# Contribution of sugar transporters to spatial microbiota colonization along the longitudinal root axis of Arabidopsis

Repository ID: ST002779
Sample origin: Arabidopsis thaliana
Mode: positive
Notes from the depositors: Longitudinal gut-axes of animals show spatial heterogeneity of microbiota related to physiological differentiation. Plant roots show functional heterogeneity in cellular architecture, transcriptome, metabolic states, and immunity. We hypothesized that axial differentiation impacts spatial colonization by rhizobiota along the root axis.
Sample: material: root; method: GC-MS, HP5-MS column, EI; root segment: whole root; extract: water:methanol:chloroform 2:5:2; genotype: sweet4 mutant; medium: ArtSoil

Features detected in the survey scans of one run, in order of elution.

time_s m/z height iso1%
796 142.0 5.0e3 -
796 88.0 3.6e3 -
796 144.0 3.1e3 -
796 201.0 1.9e3 -
796 185.1 6.8e3 -
796 160.0 6.1e3 -
796 63.0 4.9e3 -
796 62.0 2.8e3 -
796 86.0 2.3e3 -
797 176.0 1.9e3 -
797 174.1 1.5e4 -
797 262.1 2.1e3 -
798 257.1 6.5e3 26
802 271.2 2.2e3 28
803 295.1 3.1e3 -
804 305.1 3.3e3 -
805 205.1 1.0e4 24
805 394.1 3.4e3 -
805 217.1 9.1e3 25
805 319.1 2.1e3 -
805 333.1 2.0e3 -
805 161.1 5.0e3 19
805 189.0 2.7e3 -
806 116.0 1.3e4 -
806 101.0 4.7e3 -
806 88.0 2.0e3 -
809 259.1 1.2e4 21
809 97.0 2.5e3 -
809 349.2 9.5e3 33
809 231.1 7.2e3 -
809 187.0 2.7e3 -
810 174.0 2.1e3 -
810 171.0 1.4e4 -
810 243.1 1.2e4 -
810 186.1 5.5e3 -
811 172.0 3.0e3 -
811 335.1 5.3e3 29
811 307.1 1.3e4 26
811 334.1 1.1e4 -
811 293.1 8.9e3 -
811 191.0 8.4e3 -
811 277.1 4.0e3 -
811 294.1 3.9e3 25
811 394.2 1.5e4 41
811 319.1 1.3e4 33
811 189.1 1.0e4 -
811 393.2 5.9e3 -
811 305.1 5.6e3 -
811 306.1 4.0e3 -
811 511.2 3.4e3 -
811 421.2 2.4e3 35
811 322.1 3.7e3 27
812 266.0 2.4e3 -
812 341.1 5.0e3 33
812 328.1 3.8e3 -
812 373.1 3.6e3 -
812 225.0 2.5e3 -
812 315.1 1.4e4 33
812 445.2 1.1e4 36
812 370.1 9.5e3 30
812 211.0 8.6e3 -
812 387.1 5.8e3 31
812 256.0 5.8e3 -
812 314.1 3.2e3 -
812 241.0 3.2e3 -
812 389.1 2.8e3 26
812 285.0 2.3e3 33
813 167.0 4.5e3 -
813 141.0 3.9e3 -
814 146.1 1.3e4 -
814 83.1 1.2e4 -
814 173.1 9.4e3 -
814 172.1 9.1e3 -
814 112.1 8.5e3 -
814 174.0 6.5e3 -
814 61.0 5.9e3 9
814 102.0 5.6e3 -
814 202.1 5.4e3 -
814 200.0 4.2e3 -
814 98.0 4.2e3 -
814 183.1 4.2e3 -
814 85.0 4.1e3 -
814 70.0 3.9e3 -
814 213.0 3.8e3 -
814 160.0 3.2e3 -
814 90.0 3.0e3 -
814 212.0 2.6e3 -
814 185.0 2.5e3 -
814 168.0 2.1e3 -
814 186.0 2.0e3 -
814 82.0 2.0e3 -
814 216.1 1.6e4 -
814 72.1 1.5e4 -
814 117.0 1.4e4 -
814 244.1 1.4e4 -
814 228.1 1.3e4 -
814 272.1 1.2e4 -
814 258.1 1.2e4 -
814 101.0 1.2e4 -
814 344.2 1.1e4 -
814 140.0 1.1e4 -
814 113.1 1.0e4 -
814 231.1 9.8e3 -
814 291.1 8.9e3 -
814 154.1 8.7e3 -
814 221.1 8.6e3 27
814 84.0 8.4e3 -
814 144.0 7.8e3 -
814 86.0 5.7e3 -
814 119.0 4.1e3 -
814 214.0 4.0e3 -
814 153.1 3.7e3 -
814 118.0 3.6e3 -
814 87.0 3.1e3 -
814 162.0 3.0e3 -
814 329.1 2.9e3 -
814 151.0 2.4e3 -
814 240.0 2.2e3 -
814 304.1 2.1e3 -
814 161.0 2.1e3 -
814 201.0 2.0e3 -
814 99.0 4.4e3 -
814 135.0 4.2e3 -
814 190.0 3.8e3 -
814 89.0 3.6e3 -
814 91.0 2.7e3 -
814 239.0 2.5e3 -
814 242.0 2.1e3 -
814 187.0 2.0e3 -
814 143.0 1.0e4 -
814 105.0 4.6e3 -
814 259.1 4.5e3 -
814 175.0 3.4e3 -
814 346.1 3.3e3 -
814 111.0 2.2e3 -
814 243.1 1.1e4 -
814 345.2 7.0e3 -
814 331.1 5.9e3 -
814 317.1 5.5e3 -
814 163.0 5.5e3 -
814 319.1 5.2e3 33
814 215.1 4.9e3 -
814 170.1 3.3e3 -
814 177.0 3.2e3 -
814 271.1 3.0e3 -
814 81.0 3.0e3 -
814 360.1 2.0e3 -
815 169.0 1.2e4 -
815 318.1 5.8e3 -
815 255.1 3.9e3 -
815 435.2 2.7e3 44
815 332.1 2.5e3 -
815 253.0 4.1e3 28
817 292.1 1.8e4 32
817 333.1 4.3e3 33
817 277.1 2.5e3 -
818 204.1 8.1e3 -
821 253.0 1.9e3 -
821 317.1 5.5e3 36
821 201.1 4.3e3 -
821 152.0 2.5e3 -
821 252.0 2.1e3 -
821 251.1 6.5e3 -
821 140.0 3.5e3 -
821 104.0 2.9e3 -
821 310.0 2.8e3 29
821 220.1 2.5e3 -
821 185.0 2.0e3 -
821 257.1 1.3e4 23
821 221.0 9.3e3 19
821 220.0 2.1e3 -
822 247.1 6.0e3 23
822 356.1 2.2e3 -
822 188.1 8.5e3 -
822 189.0 4.8e3 -
822 299.0 3.0e3 33
824 174.0 3.3e3 -
825 276.0 3.3e3 -
825 277.1 2.8e3 -
825 292.1 1.7e4 28
825 205.1 3.8e3 -
825 307.1 3.4e3 35
825 305.1 3.2e3 -
825 333.1 2.9e3 36
828 118.0 6.5e3 -
828 280.1 3.9e3 -
828 309.1 3.8e3 30
828 204.1 3.5e3 -
829 120.0 2.0e3 -
830 214.0 2.4e3 -
830 116.0 2.9e3 -
830 186.0 3.2e3 -
830 146.1 3.1e3 -
831 133.0 1.0e4 -
831 115.0 4.6e3 -
831 182.1 1.9e3 -
831 228.0 1.9e3 -
831 244.1 1.7e4 28
831 258.1 1.0e4 25
831 172.1 6.5e3 -
